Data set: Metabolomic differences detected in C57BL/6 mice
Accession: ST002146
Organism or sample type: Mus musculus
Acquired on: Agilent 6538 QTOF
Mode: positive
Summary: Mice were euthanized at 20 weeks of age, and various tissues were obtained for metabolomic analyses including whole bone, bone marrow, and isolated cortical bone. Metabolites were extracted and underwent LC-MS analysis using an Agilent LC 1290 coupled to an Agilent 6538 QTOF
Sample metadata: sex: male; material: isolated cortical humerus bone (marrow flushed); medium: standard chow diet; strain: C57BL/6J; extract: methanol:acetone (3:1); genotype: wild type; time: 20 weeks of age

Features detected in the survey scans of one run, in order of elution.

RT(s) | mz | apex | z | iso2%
66 | 264.075 | 5.9e3 | - | -
66 | 495.146 | 5.3e3 | - | -
67 | 314.237 | 6.1e3 | - | -
67 | 606.217 | 4.6e3 | - | -
68 | 209.036 | 3.2e3 | - | -
68 | 748.536 | 2.3e3 | - | -
68 | 402.229 | 2.3e3 | - | -
70 | 236.028 | 4.1e3 | - | -
70 | 412.251 | 3.8e3 | - | -
70 | 107.081 | 3.2e3 | - | -
70 | 442.076 | 2.9e3 | - | -
70 | 177.028 | 2.2e3 | - | -
71 | 384.251 | 2.7e3 | - | -
72 | 378.227 | 9.8e3 | - | -
72 | 584.461 | 6.1e3 | - | -
72 | 513.413 | 2.9e3 | - | -
72 | 926.595 | 2.8e3 | - | -
74 | 266.193 | 8.7e3 | - | -
74 | 157.140 | 7.6e3 | - | -
74 | 302.191 | 5.2e3 | - | -
75 | 253.158 | 6.3e3 | - | -
75 | 441.148 | 3.5e3 | - | -
75 | 420.090 | 3.3e3 | - | -
75 | 528.398 | 3.0e3 | - | -
75 | 458.250 | 2.7e3 | - | -
76 | 391.201 | 8.7e3 | - | -
76 | 598.484 | 6.5e3 | - | -
76 | 263.200 | 6.1e3 | - | -
76 | 235.115 | 5.6e3 | - | -
76 | 299.218 | 4.1e3 | - | -
76 | 499.147 | 4.0e3 | - | -
76 | 456.287 | 3.6e3 | - | -
76 | 282.183 | 3.2e3 | - | -
76 | 440.294 | 2.8e3 | - | -
76 | 398.270 | 2.8e3 | - | -
76 | 608.446 | 2.4e3 | - | -
76 | 254.189 | 2.2e3 | - | -
78 | 328.223 | 8.3e3 | - | -
78 | 584.469 | 6.2e3 | 1 | -
78 | 176.150 | 5.8e3 | - | -
